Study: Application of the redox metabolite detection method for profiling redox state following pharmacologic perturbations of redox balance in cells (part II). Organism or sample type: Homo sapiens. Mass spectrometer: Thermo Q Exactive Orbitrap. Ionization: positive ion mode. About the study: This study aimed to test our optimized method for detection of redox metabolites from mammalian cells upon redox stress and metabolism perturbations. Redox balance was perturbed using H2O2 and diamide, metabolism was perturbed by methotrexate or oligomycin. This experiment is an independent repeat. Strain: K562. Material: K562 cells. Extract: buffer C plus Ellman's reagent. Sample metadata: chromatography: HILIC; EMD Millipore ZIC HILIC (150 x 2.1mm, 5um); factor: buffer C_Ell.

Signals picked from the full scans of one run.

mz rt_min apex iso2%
563.949 11.97 2.8e5 -
524.955 11.97 2.5e5 -
522.921 11.97 1.5e5 -
257.153 11.97 1.2e5 -
530.033 11.97 1.1e5 -
702.897 11.97 9.5e4 -
540.933 11.97 8.9e4 -
97.027 11.97 7.8e4 -
499.002 11.97 7.1e4 -
149.117 11.97 5.6e4 -
149.060 11.97 5.1e4 -
985.967 11.97 4.5e4 -
287.221 11.97 4.4e4 -
506.958 12.01 9.7e5 -
547.972 12.01 6.2e5 16
245.076 12.01 4.3e5 -
528.942 12.01 3.5e5 -
523.972 12.01 3.0e5 -
968.943 12.01 1.6e5 -
422.036 12.01 1.4e5 -
990.918 12.01 1.2e5 -
528.924 12.01 8.3e4 -
740.846 12.01 6.7e4 -
265.179 12.01 5.9e4 -
271.053 12.01 5.6e4 -
399.346 12.01 5.1e4 -
164.920 12.01 5.0e4 -
172.097 12.01 5.0e4 -
726.868 12.01 4.7e4 -
193.133 12.01 4.6e4 -
249.071 12.05 6.6e5 -
444.031 12.05 6.1e5 -
212.085 12.05 1.4e5 -
288.084 12.05 1.4e5 -
212.106 12.05 1.3e5 -
97.029 12.05 1.0e5 -
828.590 12.05 9.8e4 -
621.819 12.05 9.7e4 -
426.991 12.05 5.9e4 -
383.217 12.05 4.7e4 -
259.021 12.08 5.7e5 -
194.084 12.08 4.0e5 -
621.938 12.08 3.0e5 -
322.089 12.08 2.4e5 -
299.013 12.08 1.9e5 -
212.087 12.08 1.7e5 -
314.963 12.08 1.4e5 -
417.970 12.08 1.3e5 -
642.871 12.08 8.2e4 -
648.889 12.08 7.8e4 -
184.082 12.08 7.6e4 -
168.990 12.08 7.6e4 -
215.094 12.08 7.4e4 -
719.914 12.08 5.8e4 -
141.091 12.08 5.6e4 -
285.183 12.08 5.5e4 -
138.055 12.08 5.4e4 -
208.982 12.08 5.2e4 -
325.043 12.08 5.0e4 -
270.073 12.08 5.0e4 -
310.008 12.12 4.9e5 -
142.938 12.12 3.1e5 -
292.982 12.12 2.9e5 -
338.039 12.12 2.5e5 -
243.026 12.12 2.2e5 -
277.031 12.12 2.0e5 -
137.983 12.12 1.8e5 -
262.887 12.12 1.6e5 -
176.995 12.12 1.4e5 -
212.043 12.12 1.2e5 -
205.086 12.12 1.2e5 -
152.057 12.12 1.1e5 -
637.915 12.12 1.0e5 -
218.975 12.12 9.5e4 -
204.087 12.12 9.1e4 -
140.995 12.12 9.1e4 -
723.929 12.12 8.7e4 -
109.028 12.12 6.8e4 -
176.961 12.12 6.4e4 -
292.941 12.12 6.0e4 -
141.018 12.12 5.7e4 -
240.905 12.12 5.5e4 -
260.001 12.12 4.8e4 -
219.195 12.12 4.8e4 -
190.034 12.12 4.8e4 -
133.061 12.12 4.6e4 -
310.310 12.12 4.6e4 -
127.039 12.15 1.8e5 -
368.050 12.15 1.5e5 -
225.016 12.15 1.3e5 -
340.019 12.15 1.0e5 -
207.005 12.15 9.9e4 -
364.202 12.15 9.0e4 -
225.071 12.15 6.3e4 -
358.029 12.15 4.4e4 -
386.061 12.19 7.6e5 -
210.061 12.19 6.7e5 -
482.934 12.19 2.9e5 -
824.970 12.19 1.9e5 -
264.071 12.19 1.8e5 -
846.947 12.19 1.6e5 -
193.034 12.19 1.6e5 -
378.959 12.19 1.1e5 -
400.970 12.19 1.1e5 -
139.003 12.19 1.1e5 -
147.029 12.19 8.8e4 -
175.024 12.19 8.8e4 -
868.929 12.19 8.7e4 -
309.129 12.19 8.3e4 -
320.061 12.19 8.2e4 -
129.018 12.19 6.7e4 -
184.067 12.19 6.7e4 -
602.884 12.19 6.6e4 -
169.122 12.19 5.2e4 -
102.091 12.19 5.2e4 -
125.036 12.19 4.8e4 -
862.916 12.19 4.7e4 -
202.997 12.19 4.5e4 -
702.981 12.23 2.6e5 -
680.998 12.23 1.6e5 -
416.986 12.23 5.7e4 -
440.962 12.23 4.9e4 -
621.443 12.26 5.4e5 -
238.092 12.26 3.4e5 -
724.962 12.26 1.0e5 -
327.078 12.26 4.7e4 -
152.128 12.26 4.7e4 -
300.201 12.26 4.5e4 -
215.016 12.30 1.1e6 -
256.030 12.30 1.4e5 -
823.987 12.30 1.4e5 -
297.056 12.30 1.1e5 -
112.051 12.30 8.6e4 -
172.133 12.30 5.8e4 -
135.080 12.30 4.4e4 -
505.960 12.34 4.9e5 -
505.974 12.34 2.9e5 -
845.964 12.34 1.2e5 -
521.938 12.34 1.1e5 -
603.938 12.34 8.4e4 -
527.957 12.34 7.7e4 -
150.112 12.34 7.6e4 -
867.947 12.34 5.9e4 -
546.987 12.34 4.9e4 -
538.163 12.34 4.5e4 -
709.934 12.37 1.1e6 -
710.077 12.37 9.9e5 -
621.569 12.37 5.7e5 -
710.363 12.37 4.9e5 -
621.193 12.37 4.8e5 -
606.084 12.37 4.3e5 -
709.647 12.37 2.9e5 -
710.507 12.37 2.5e5 -
621.067 12.37 2.4e5 -
621.819 12.37 1.7e5 -
828.589 12.37 1.6e5 -
236.998 12.37 1.4e5 -
184.181 12.37 1.3e5 -
404.025 12.37 8.4e4 -
628.066 12.37 8.2e4 -
155.107 12.37 6.5e4 -
195.088 12.37 5.7e4 -
90.091 12.37 5.5e4 -
332.005 12.37 5.3e4 -
436.341 12.37 4.9e4 -
399.346 12.37 4.8e4 -
200.184 12.37 4.6e4 -
369.249 12.41 1.0e6 -
710.220 12.41 6.9e5 -
709.790 12.41 6.2e5 -
621.318 12.41 5.5e5 -
828.089 12.41 3.3e5 -
353.003 12.41 2.5e5 -
185.128 12.41 1.9e5 -
371.013 12.41 1.6e5 -
191.164 12.41 1.3e5 -
616.081 12.41 1.2e5 -
220.133 12.41 7.4e4 -
131.162 12.41 6.6e4 -
527.941 12.41 5.7e4 -
128.070 12.41 5.3e4 -
174.128 12.41 5.1e4 -
230.175 12.41 4.9e4 -
144.138 12.41 4.7e4 -
164.920 12.41 4.6e4 -
178.122 12.41 4.5e4 -
104.107 12.41 4.4e4 -
306.093 12.45 2.7e5 -
827.921 12.45 2.4e5 -
191.139 12.45 1.8e5 -
828.757 12.45 1.1e5 -
392.995 12.45 8.0e4 -
617.063 12.45 6.4e4 -
618.199 12.45 5.8e4 -
193.143 12.45 5.2e4 -
153.091 12.45 5.1e4 -
163.108 12.45 5.0e4 -
221.149 12.45 4.9e4 -
351.150 12.45 4.9e4 -
522.988 12.45 4.6e4 -
218.984 12.45 4.4e4 -
70.065 12.48 2.6e5 -
370.253 12.48 1.9e5 -
495.075 12.48 1.8e5 -
517.057 12.48 8.0e4 -
328.074 12.48 6.4e4 -
253.179 12.48 5.2e4 -
155.079 12.52 3.2e5 -
344.184 12.52 3.1e5 -
177.061 12.52 1.0e5 -
827.755 12.52 9.1e4 -
275.037 12.52 7.4e4 -
157.170 12.52 5.9e4 -
358.253 12.55 1.0e5 -
261.242 12.55 5.9e4 -
684.201 12.55 5.2e4 -
179.128 12.59 8.5e4 -
149.117 12.59 4.8e4 -
357.249 12.63 4.3e5 -
446.083 12.63 1.2e5 -
270.148 12.63 8.5e4 -
401.024 12.63 5.2e4 -
225.196 12.63 4.6e4 -
102.055 12.63 4.5e4 -
424.101 12.66 7.5e5 -
828.255 12.66 3.7e5 -
384.967 12.66 2.6e5 -
72.081 12.66 5.6e4 -
158.081 12.66 5.0e4 -
447.347 12.66 4.5e4 -
290.123 12.66 4.5e4 -
239.139 12.70 8.9e5 -
189.134 12.70 5.7e5 -
206.055 12.70 2.6e5 -
181.990 12.70 1.3e5 -
316.188 12.70 7.6e4 -
383.013 12.70 7.1e4 -
176.961 12.70 6.7e4 -
291.639 12.70 6.4e4 -
333.086 12.70 5.1e4 -
322.034 12.70 5.0e4 -
149.060 12.70 4.9e4 -
383.217 12.70 4.9e4 -
440.267 12.70 4.6e4 -
257.149 12.70 4.4e4 -
234.077 12.73 7.7e5 6
458.922 12.73 1.2e5 -
313.175 12.73 1.1e5 -
406.948 12.73 8.8e4 -
988.882 12.73 8.2e4 -
353.935 12.73 5.2e4 -
434.334 12.73 4.7e4 -
144.102 12.77 5.3e5 -
320.001 12.77 3.6e5 -
278.974 12.77 2.0e5 -
376.951 12.77 1.6e5 -
296.985 12.77 1.1e5 -
934.110 12.77 9.2e4 -
357.906 12.77 6.6e4 -
679.898 12.77 5.5e4 -
476.934 12.77 4.7e4 -
538.163 12.77 4.5e4 -
520.930 12.77 4.5e4 -
464.940 12.81 1.9e5 -
442.959 12.81 1.8e5 -
499.950 12.81 1.7e5 -
304.023 12.81 1.6e5 -
477.968 12.81 1.4e5 -
363.923 12.81 1.2e5 -
345.050 12.81 9.5e4 -
638.972 12.81 9.4e4 -
483.972 12.81 9.2e4 -
177.102 12.81 9.1e4 -
183.110 12.81 9.0e4 -
436.941 12.81 8.2e4 -
398.933 12.81 8.1e4 -
284.991 12.81 7.8e4 -
259.939 12.81 6.5e4 -
382.956 12.81 6.2e4 -
406.145 12.81 6.1e4 -
232.042 12.81 6.0e4 -
193.133 12.81 5.9e4 -
220.925 12.81 5.5e4 -
578.882 12.81 5.1e4 -
142.948 12.84 4.1e5 -
162.132 12.84 3.8e5 -
243.157 12.84 1.5e5 -
360.973 12.84 8.2e4 -
884.522 12.84 7.9e4 -
172.152 12.84 7.9e4 -
128.071 12.84 4.9e4 -
203.052 12.84 4.7e4 -
324.022 12.84 4.4e4 -
160.076 12.88 4.5e5 -
130.086 12.88 3.4e5 -
988.644 12.88 2.2e5 -
175.144 12.88 1.7e5 -
884.789 12.88 8.4e4 -
933.831 12.92 3.3e5 -
933.664 12.92 2.7e5 -
933.942 12.92 2.4e5 -
988.586 12.92 2.3e5 -
933.775 12.92 1.8e5 -
261.120 12.92 9.3e4 -
250.051 12.92 7.0e4 -
290.268 12.92 4.7e4 -
933.998 12.95 2.0e5 -
933.552 12.95 2.0e5 -
933.720 12.95 1.9e5 -
988.526 12.95 1.8e5 -
988.821 12.95 1.4e5 -
840.649 12.95 6.0e4 -
143.107 12.95 5.3e4 -
161.079 12.95 4.8e4 -
300.201 12.95 4.8e4 -
177.113 12.95 4.7e4 -
933.168 12.95 4.6e4 -
123.117 12.95 4.5e4 -
290.123 12.95 4.4e4 -
545.980 12.99 2.9e5 -
933.610 12.99 1.9e5 -
933.887 12.99 1.6e5 -
567.962 12.99 1.3e5 -
643.944 12.99 1.2e5 -
884.683 12.99 1.1e5 -
583.926 12.99 7.0e4 -
139.018 12.99 6.1e4 -
665.925 12.99 6.0e4 -
318.967 12.99 5.8e4 -
463.146 12.99 4.7e4 -
562.993 12.99 4.6e4 -
476.078 12.99 4.4e4 -
598.068 13.02 9.4e5 6
603.023 13.02 6.6e5 -
422.035 13.02 3.1e5 -
625.005 13.02 2.9e5 -
563.977 13.02 2.7e5 15
988.762 13.02 2.4e5 -
545.965 13.02 2.3e5 25
988.703 13.02 2.3e5 -
561.944 13.02 2.2e5 -
581.041 13.02 2.0e5 -
988.407 13.02 9.8e4 -
444.031 13.02 7.9e4 -
212.084 13.02 7.0e4 -
618.988 13.02 5.5e4 -
258.110 13.02 5.2e4 -
265.179 13.02 5.1e4 -
213.094 13.02 4.7e4 -
213.159 13.02 4.7e4 -
203.150 13.06 6.4e4 -
358.233 13.06 6.3e4 -
988.467 13.10 1.7e5 -
621.818 13.10 1.0e5 -
586.993 13.10 9.5e4 -
431.384 13.10 6.6e4 -
308.090 13.10 6.3e4 -
152.128 13.10 5.5e4 -
290.268 13.10 4.5e4 -
585.959 13.13 4.8e4 -
319.160 13.13 4.5e4 -
200.184 13.13 4.3e4 -
152.056 13.17 1.0e5 -
988.820 13.17 7.4e4 -
325.160 13.21 1.3e5 -
487.213 13.21 8.6e4 -
455.080 13.21 5.1e4 -
262.906 13.24 1.2e5 -
660.131 13.24 1.0e5 -
218.984 13.24 9.5e4 -
779.973 13.24 6.9e4 -
464.373 13.24 6.0e4 -
177.958 13.24 5.8e4 -
247.165 13.24 5.2e4 -
857.269 13.24 5.0e4 -
857.570 13.28 1.2e5 -
828.588 13.28 5.4e4 -
167.107 13.28 5.2e4 -
198.001 13.28 5.2e4 -
162.929 13.28 4.5e4 -
143.107 13.28 4.5e4 -
128.953 13.32 1.9e5 -
164.930 13.32 1.8e5 -
988.701 13.32 9.8e4 -
217.950 13.32 7.2e4 -
203.006 13.32 6.8e4 -
186.912 13.32 5.5e4 -
198.905 13.32 5.0e4 -
117.091 13.32 4.8e4 -
617.947 13.32 4.5e4 -
202.921 13.32 4.5e4 -
136.931 13.32 4.4e4 -
612.693 13.35 1.1e5 -
125.071 13.35 8.6e4 -
90.091 13.35 4.6e4 -
137.067 13.39 1.6e5 -
137.028 13.39 5.0e4 -
127.039 13.39 5.0e4 -
72.081 13.39 4.4e4 -
138.068 13.43 2.0e5 -
